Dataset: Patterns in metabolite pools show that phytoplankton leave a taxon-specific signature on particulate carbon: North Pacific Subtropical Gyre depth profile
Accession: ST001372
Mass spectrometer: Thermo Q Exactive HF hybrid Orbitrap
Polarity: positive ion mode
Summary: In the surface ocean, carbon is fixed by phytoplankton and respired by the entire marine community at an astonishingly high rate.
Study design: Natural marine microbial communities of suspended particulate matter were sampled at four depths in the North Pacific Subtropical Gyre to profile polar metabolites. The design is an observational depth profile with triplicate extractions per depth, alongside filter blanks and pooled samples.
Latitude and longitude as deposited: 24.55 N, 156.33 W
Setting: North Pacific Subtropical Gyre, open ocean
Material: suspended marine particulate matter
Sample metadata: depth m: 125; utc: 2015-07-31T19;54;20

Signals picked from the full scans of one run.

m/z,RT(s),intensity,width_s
214.090,2,1.8e8,4
158.027,2,2.8e7,4
216.085,2,8.4e6,4
141.001,2,8.2e6,4
171.149,2,8.0e5,4
124.087,4,6.4e6,2
179.093,4,5.8e6,2
123.079,4,5.6e6,2
161.082,4,2.7e6,5
107.061,4,2.4e6,2
112.051,4,8.4e5,2
137.082,4,7.3e5,2
120.056,4,6.0e5,5
118.066,6,3.8e6,29
113.964,6,3.4e6,29
228.069,6,1.1e6,3
140.082,6,7.7e5,30
210.059,6,7.3e5,5
109.077,6,5.0e5,30
122.072,6,4.9e5,25
197.104,6,4.7e5,7
126.103,8,1.1e6,4
99.056,8,6.6e5,31
147.077,8,6.1e5,29
126.103,10,1.1e6,1
136.022,10,4.6e5,13
102.092,10,7.8e5,19
95.050,14,3.9e6,29
126.103,14,1.2e6,3
100.076,14,9.5e5,21
154.990,17,1.4e6,29
111.092,18,1.3e6,30
126.103,19,1.4e6,10
110.021,19,5.1e5,26
97.077,20,4.8e5,30
131.082,23,2.2e6,29
119.082,23,4.6e5,29
98.072,23,7.9e5,31
103.087,23,5.8e5,29
129.066,23,5.2e5,30
